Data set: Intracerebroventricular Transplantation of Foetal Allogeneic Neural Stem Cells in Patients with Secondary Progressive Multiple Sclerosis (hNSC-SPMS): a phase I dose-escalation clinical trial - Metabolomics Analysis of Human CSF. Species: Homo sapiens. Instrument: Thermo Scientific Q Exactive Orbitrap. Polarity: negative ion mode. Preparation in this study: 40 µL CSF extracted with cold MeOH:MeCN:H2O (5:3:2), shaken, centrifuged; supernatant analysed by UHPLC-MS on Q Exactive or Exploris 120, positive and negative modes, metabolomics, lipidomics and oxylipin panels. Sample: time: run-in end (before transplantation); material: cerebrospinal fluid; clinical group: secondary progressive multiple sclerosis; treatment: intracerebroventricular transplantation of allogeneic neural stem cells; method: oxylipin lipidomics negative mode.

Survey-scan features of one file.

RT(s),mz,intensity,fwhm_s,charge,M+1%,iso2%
37,787.845,8.9e4,2,-,-,-
37,316.356,8.5e4,1,-,-,-
37,349.061,7.3e4,2,-,-,-
37,513.041,5.9e4,1,-,-,-
37,581.029,5.7e4,2,-,-,-
37,222.049,4.8e4,2,-,-,-
37,582.880,2.9e5,2,-,-,-
37,514.893,2.6e5,2,-,-,-
37,718.854,2.3e5,2,-,-,-
37,446.906,2.3e5,3,-,-,-
37,310.931,2.1e5,3,-,-,-
37,332.922,1.5e5,2,-,-,-
37,249.370,1.4e5,2,-,-,-
37,317.536,1.2e5,2,-,-,-
37,173.103,1.2e5,4,-,-,-
37,526.866,1.1e5,2,-,-,-
37,385.722,8.2e4,1,-,-,-
37,242.943,2.8e5,4,-,-,-
37,390.891,2.1e5,1,-,-,-
37,637.832,1.5e5,1,-,-,-
38,426.830,2.8e5,1,-,-,-
38,292.853,2.8e5,2,-,-,-
38,236.856,2.5e5,2,-,-,-
38,544.745,2.3e5,1,-,-,-
38,282.958,2.2e5,1,-,-,-
38,718.621,1.8e5,1,-,-,-
38,728.644,1.8e5,8,-,-,-
38,302.847,1.8e5,2,-,-,-
38,294.815,1.7e5,3,-,-,-
38,334.852,2.9e5,2,-,-,-
38,704.599,2.8e5,2,-,-,-
38,206.908,2.7e5,4,-,-,-
38,332.854,2.7e5,2,-,-,-
38,594.672,2.4e5,2,-,-,-
38,764.554,2.2e5,1,-,-,-
38,342.913,2.0e5,1,-,-,-
38,176.900,1.9e5,3,-,-,-
38,652.629,1.8e5,1,-,-,-
38,774.583,1.7e5,1,-,-,-
38,350.811,1.7e5,2,-,-,-
38,292.818,1.6e5,12,-,-,-
38,604.654,1.6e5,1,-,-,-
38,400.872,1.4e5,1,-,-,-
38,214.970,1.3e5,2,-,-,-
38,708.592,2.7e5,2,-,-,-
38,324.823,2.5e5,4,-,-,-
38,408.770,2.5e5,4,-,-,-
38,272.929,2.3e5,6,-,-,-
38,596.622,2.1e5,6,-,-,-
38,478.707,1.8e5,4,-,-,-
38,766.550,1.7e5,1,-,-,-
38,598.620,1.6e5,3,-,-,-
38,538.663,1.6e5,3,-,-,-
38,270.980,1.4e5,2,-,-,-
38,274.926,1.4e5,2,-,-,-
38,224.865,1.2e5,2,-,-,-
38,122.951,1.2e5,4,-,-,-
39,754.525,2.6e5,3,-,-,-
39,264.867,2.5e5,4,-,-,-
39,756.522,2.2e5,3,-,-,-
39,260.963,2.0e5,3,-,-,-
39,388.846,1.8e5,6,-,-,-
39,468.725,1.7e5,3,-,-,-
39,659.555,1.6e5,4,-,-,-
39,164.908,1.5e5,2,-,-,-
39,480.705,1.4e5,4,-,-,-
39,624.674,1.3e5,6,-,-,-
39,586.641,1.3e5,2,-,-,-
39,526.684,2.7e5,5,-,-,-
39,120.953,2.6e5,5,-,-,-
39,642.601,2.3e5,4,-,-,-
39,634.613,2.3e5,4,-,-,-
39,700.559,2.1e5,2,-,-,-
39,594.624,1.9e5,2,-,-,-
39,400.738,1.9e5,5,-,-,-
39,322.826,1.7e5,3,-,-,-
39,147.029,1.7e5,12,-,-,-
39,536.666,1.6e5,3,-,-,-
39,564.719,1.5e5,5,-,-,-
39,352.773,1.5e5,2,-,-,-
39,508.757,1.5e5,6,-,-,-
39,268.861,1.2e5,2,-,-,-
39,654.582,1.2e5,2,-,-,-
39,624.584,2.7e5,5,-,-,-
39,634.569,2.5e5,4,-,-,-
39,292.807,2.2e5,6,-,-,-
39,208.905,2.1e5,4,-,-,-
39,258.832,1.7e5,4,-,-,-
39,410.720,1.7e5,4,-,-,-
39,326.820,1.5e5,2,-,-,-
39,739.483,1.4e5,3,-,-,-
39,104.958,1.3e5,3,-,-,-
40,254.898,2.4e5,4,-,-,-
40,625.561,2.4e5,4,-,-,-
40,380.890,1.9e5,6,-,-,-
40,550.772,1.7e5,6,-,-,-
40,590.588,1.6e5,2,-,-,-
40,682.546,1.5e5,2,-,-,-
40,704.509,1.4e5,2,-,-,-
40,277.836,1.1e5,3,-,-,-
40,652.544,2.9e5,4,-,-,-
40,683.520,2.8e5,3,-,-,-
40,623.564,2.8e5,5,-,-,-
40,594.585,2.7e5,4,-,-,-
40,320.935,2.6e5,7,-,-,-
40,644.553,2.3e5,4,-,-,-
40,530.631,2.3e5,4,-,-,-
40,518.652,2.2e5,5,-,-,-
40,492.813,2.1e5,6,-,-,-
40,658.556,2.1e5,5,-,-,-
40,770.460,2.1e5,3,1,59,-
40,741.481,2.0e5,4,-,-,-
40,593.586,2.0e5,3,-,-,-
40,596.582,2.0e5,4,-,-,-
40,614.722,1.9e5,5,-,-,-
40,730.639,1.9e5,5,-,-,-
40,681.524,1.7e5,3,-,-,-
40,494.734,1.5e5,4,-,-,-
40,466.682,1.4e5,3,-,-,-
40,392.706,1.3e5,3,-,-,-
40,400.692,2.9e5,4,-,-,-
40,318.937,2.9e5,7,-,-,-
40,456.654,2.9e5,4,-,-,-
40,670.685,2.6e5,6,-,-,-
40,156.894,2.6e5,5,-,-,-
40,622.565,2.6e5,3,-,-,-
40,254.838,2.5e5,5,-,-,-
40,464.642,2.4e5,4,-,-,-
40,657.559,2.3e5,3,-,-,-
40,185.981,1.8e5,5,-,-,-
40,599.599,1.8e5,3,-,-,-
40,657.513,1.8e5,5,-,-,-
40,312.797,1.7e5,5,-,-,-
40,244.869,1.7e5,2,-,-,-
40,740.483,1.7e5,2,-,-,-
40,600.597,1.5e5,3,-,-,-
40,721.147,1.4e5,5,-,-,-
40,368.861,1.4e5,3,-,-,-
40,276.789,1.2e5,2,-,-,-
40,524.598,1.1e5,3,-,-,-
41,763.446,2.5e5,4,-,-,-
41,501.087,2.4e5,10,-,-,-
41,682.523,2.3e5,3,-,-,-
41,316.791,2.1e5,4,-,-,-
41,423.074,1.9e5,6,-,-,-
41,242.872,1.7e5,2,-,-,-
41,651.547,1.7e5,3,-,-,-
41,226.816,1.7e5,3,-,-,-
41,672.680,1.5e5,6,-,-,-
41,702.510,1.4e5,4,-,-,-
41,688.489,1.2e5,2,-,-,-
41,352.762,1.2e5,3,-,-,-
41,684.494,2.9e5,4,1,46,71
41,632.528,2.9e5,4,-,-,-
41,304.765,2.7e5,4,-,-,-
41,306.762,2.5e5,4,-,-,-
41,260.979,2.4e5,7,-,-,-
41,186.941,2.3e5,4,-,-,-
41,652.520,2.2e5,5,-,-,-
41,340.736,2.2e5,4,-,-,-
41,346.728,2.2e5,3,-,-,-
41,708.482,2.2e5,5,-,-,-
41,597.557,1.9e5,2,-,-,-
41,692.527,1.9e5,3,-,-,-
41,587.574,1.9e5,6,-,-,-
41,262.976,1.7e5,6,-,-,-
41,626.559,1.6e5,2,-,-,-
41,658.511,1.6e5,4,-,-,-
41,655.516,1.5e5,5,-,-,-
41,160.961,1.3e5,3,-,-,-
41,198.876,1.2e5,2,-,-,-
41,366.864,1.1e5,3,-,-,-
41,112.922,2.8e5,4,-,-,-
41,672.514,2.8e5,4,-,-,-
41,434.855,2.7e5,6,-,-,-
41,638.518,2.6e5,4,-,-,-
41,748.491,2.5e5,5,-,-,-
41,554.690,2.5e5,4,-,-,-
41,404.686,2.3e5,5,-,-,-
41,248.803,2.2e5,4,-,-,-
41,707.484,2.2e5,5,-,-,-
41,201.034,2.1e5,7,-,-,-
41,656.514,2.0e5,5,-,-,-
41,648.128,1.9e5,8,-,-,-
41,196.072,1.9e5,7,-,-,-
41,144.954,1.9e5,4,-,-,-
41,719.149,1.8e5,6,-,-,-
41,690.485,1.8e5,4,-,-,-
41,244.809,1.8e5,3,-,-,-
41,645.532,1.7e5,4,-,-,-
41,599.555,1.6e5,3,-,-,-
41,110.898,1.5e5,3,-,-,-
41,698.473,1.4e5,2,-,-,-
41,773.428,1.3e5,3,-,-,-
41,624.737,1.1e5,2,-,-,-
42,498.729,2.8e5,5,-,-,-
42,438.773,2.8e5,5,-,-,-
42,582.556,2.8e5,4,-,-,-
42,194.972,2.6e5,4,-,-,-
42,768.436,2.5e5,4,-,-,-
42,514.613,2.2e5,4,-,-,-
42,237.002,2.0e5,3,-,-,-
42,612.649,1.9e5,6,-,-,-
42,108.901,1.9e5,3,-,-,-
42,742.451,1.7e5,3,-,-,-
42,398.695,1.6e5,3,-,-,-
42,275.054,1.6e5,8,-,-,-
42,336.835,1.5e5,4,-,-,-
42,672.604,1.5e5,6,-,-,-
42,436.776,1.5e5,4,-,-,-
42,219.045,1.4e5,6,-,-,-
42,739.457,1.4e5,6,-,-,-
42,162.977,1.3e5,4,-,-,-
42,148.863,1.3e5,4,-,-,-
42,592.587,1.2e5,4,-,-,-
42,144.966,1.2e5,2,-,-,-
42,730.562,1.2e5,4,-,-,-
42,198.959,1.2e5,1,-,-,-
42,336.871,1.1e5,3,-,-,-
42,412.718,1.1e5,1,-,-,-
42,696.476,2.6e5,4,-,-,-
42,154.061,2.5e5,14,-,-,-
42,248.978,2.2e5,4,-,-,-
42,744.450,2.1e5,5,-,-,-
42,162.995,2.1e5,5,-,-,-
42,598.556,1.9e5,4,-,-,-
42,187.037,1.8e5,6,-,-,-
42,260.787,1.6e5,3,-,-,-
42,222.999,1.4e5,5,-,-,-
42,674.599,1.4e5,5,-,-,-
42,614.646,2.5e5,6,-,-,-
42,390.843,2.1e5,6,-,-,-
42,706.483,1.9e5,4,-,-,-
42,705.487,1.8e5,4,-,-,-
42,285.073,1.6e5,3,-,-,-
42,196.962,1.5e5,3,-,-,-
42,752.438,1.5e5,5,-,-,-
42,732.558,1.3e5,6,-,-,-
42,145.013,1.2e5,4,-,-,-
42,250.947,1.0e5,2,-,-,-
43,173.008,2.6e5,7,-,-,-
43,279.039,2.2e5,9,-,-,-
43,151.025,2.0e5,8,-,-,-
43,367.105,2.0e5,2,-,-,-
43,277.074,1.7e5,2,-,-,-
43,142.997,1.7e5,4,-,-,-
43,266.894,1.4e5,4,-,-,-
43,137.071,1.3e5,5,-,-,-
43,224.979,1.3e5,4,-,-,-
43,303.083,1.3e5,3,-,-,-
43,247.043,1.3e5,2,-,-,-
43,105.018,1.3e5,3,-,-,-
43,566.716,1.1e5,3,-,-,-
43,326.850,1.1e5,3,-,-,-
43,130.040,2.5e5,5,-,-,-
43,120.055,2.2e5,4,-,-,-
43,115.039,1.6e5,6,-,-,-
43,163.024,1.5e5,10,-,-,-
43,132.055,1.4e5,3,-,-,-
43,377.085,1.0e5,4,-,-,-
43,209.066,2.9e5,4,-,-,-
43,298.887,2.3e5,2,-,-,-
43,354.849,2.1e5,2,-,-,-
43,412.807,1.8e5,3,-,-,-
43,283.103,1.4e5,3,-,-,-
43,540.751,1.4e5,2,-,-,-
43,294.815,1.4e5,8,-,-,-
43,586.683,1.4e5,3,-,-,-
43,534.715,1.3e5,2,-,-,-
43,219.033,1.3e5,6,-,-,-
43,598.710,1.3e5,1,-,-,-
43,658.665,1.2e5,1,-,-,-
43,134.035,1.2e5,4,-,-,-
43,149.044,1.1e5,5,-,-,-
43,706.595,1.0e5,2,-,-,-
43,408.770,1.0e5,1,-,-,-
44,143.034,2.8e5,4,-,-,-
44,243.062,2.8e5,8,-,-,-
44,414.804,2.2e5,3,-,-,-
44,150.066,2.0e5,5,-,-,-
44,356.846,2.0e5,3,-,-,-
44,170.943,1.8e5,3,-,-,-
44,175.013,1.7e5,2,-,-,-
44,238.931,1.7e5,1,-,-,-
44,131.033,1.4e5,4,-,-,-
44,650.633,1.2e5,1,-,-,-
44,176.900,1.0e5,3,-,-,-
44,482.793,9.8e4,1,-,-,-
44,708.591,8.5e4,1,-,-,-
44,786.601,7.7e4,3,-,-,-
44,148.050,1.5e5,3,-,-,-
44,561.589,1.2e5,4,-,-,-
44,115.919,1.3e5,4,-,-,-
44,121.039,8.5e4,5,-,-,-
44,125.034,8.4e4,4,-,-,-
44,122.035,8.3e4,3,-,-,-
44,559.593,8.2e4,2,-,-,-
44,503.631,7.6e4,3,-,-,-
45,787.470,1.0e5,3,-,-,-
45,132.922,7.9e4,2,-,-,-
45,197.022,2.2e5,7,-,-,-
45,599.555,9.8e4,2,-,-,-
45,597.558,8.5e4,3,-,-,-
45,653.519,7.8e4,1,-,-,-
45,750.440,7.2e4,3,-,-,-
45,256.059,7.1e4,3,-,-,-
45,203.007,5.5e4,2,-,-,-
45,166.834,1.3e5,4,-,-,-
45,133.886,8.8e4,3,-,-,-
45,793.461,6.5e4,3,-,-,-
46,168.835,2.1e5,3,-,-,-
46,172.829,1.7e5,3,-,-,-
46,789.468,1.2e5,4,-,-,-
46,244.809,8.3e4,4,-,-,-
46,267.944,7.8e4,2,-,-,-
46,343.891,7.3e4,1,-,-,-
46,339.897,2.2e5,3,-,-,-
46,341.894,2.2e5,2,-,-,-
46,255.822,2.1e5,1,-,-,-
46,228.993,1.3e5,6,-,-,-
46,624.737,6.3e4,3,-,-,-
46,468.690,6.2e4,4,-,-,-
46,568.776,4.6e4,1,-,-,-
46,672.488,4.3e4,3,-,-,-
46,195.050,1.9e5,11,-,-,-
46,564.782,8.8e4,2,-,-,-
46,180.859,8.5e4,5,-,-,-
46,496.615,6.6e4,5,-,-,-
46,252.951,6.3e4,5,-,-,-
46,308.759,5.9e4,4,-,-,-
46,259.022,5.6e4,4,-,-,-
46,310.903,5.4e4,4,-,-,-
46,324.736,4.2e4,4,-,-,-
46,364.721,4.2e4,4,-,-,-
47,151.873,1.3e5,2,-,-,-
47,232.988,1.3e5,6,-,-,-
47,320.743,1.1e5,5,-,-,-
47,554.574,9.3e4,3,-,-,-
47,438.657,9.3e4,3,-,-,-
47,566.778,7.8e4,2,-,-,-
47,250.947,7.2e4,3,-,-,-
47,556.571,6.7e4,4,-,-,-
47,585.664,6.1e4,3,-,-,-
47,308.906,5.8e4,4,-,-,-
47,252.944,5.6e4,3,-,-,-
47,204.825,5.6e4,4,-,-,-
47,612.532,5.6e4,4,-,-,-
47,274.104,5.1e4,5,-,-,-
47,494.618,5.0e4,4,-,-,-
47,302.768,4.9e4,5,-,-,-
47,354.770,4.6e4,4,-,-,-
47,355.892,4.2e4,4,-,-,-
47,154.868,2.5e5,2,-,-,-
47,173.842,1.6e5,3,-,-,-
47,156.865,1.6e5,3,-,-,-
47,132.899,1.4e5,3,-,-,-
47,137.891,1.1e5,3,-,-,-
47,368.861,9.9e4,5,-,-,-
47,169.833,7.0e4,4,-,-,-
47,614.530,6.7e4,4,-,-,-
47,228.952,6.5e4,2,-,-,-
47,720.150,6.3e4,5,-,-,-
47,318.745,5.8e4,4,-,-,-
47,581.670,5.6e4,3,-,-,-
47,426.819,5.5e4,3,-,-,-
47,118.926,5.4e4,5,-,-,-
47,440.654,5.3e4,4,-,-,-
47,223.917,5.2e4,4,-,-,-
47,197.031,5.0e4,3,-,-,-
47,209.030,4.6e4,4,-,-,-
47,108.901,4.4e4,4,-,-,-
47,362.724,4.1e4,2,-,-,-
47,370.858,3.8e4,2,-,-,-
47,157.862,2.1e5,3,-,-,-
47,264.781,2.1e5,5,-,-,-
47,308.099,2.0e5,5,-,-,-
47,148.863,2.0e5,5,-,-,-
47,260.787,2.0e5,5,-,-,-
47,250.954,1.9e5,5,-,-,-
47,175.839,1.6e5,2,-,-,-
47,322.740,1.2e5,4,-,-,-
47,114.933,7.2e4,5,-,-,-
47,178.833,7.1e4,2,-,-,-
47,146.045,6.5e4,5,-,-,-
47,266.778,6.4e4,3,-,-,-
47,642.691,6.3e4,3,-,-,-
47,702.647,5.8e4,2,-,-,-
47,220.983,5.0e4,5,-,-,-
47,380.698,4.9e4,4,-,-,-
48,167.833,2.9e5,7,-,-,-
48,170.847,1.0e5,3,-,-,-
48,527.705,9.6e4,3,-,-,-
48,583.667,7.1e4,4,-,-,-
48,178.858,6.6e4,5,-,-,-
48,436.659,6.5e4,3,-,-,-
48,177.836,6.3e4,2,-,-,-
48,168.849,5.8e4,4,-,-,-
48,290.088,5.4e4,4,-,-,-
48,552.577,4.6e4,3,-,-,-
48,336.911,3.6e4,3,-,-,-
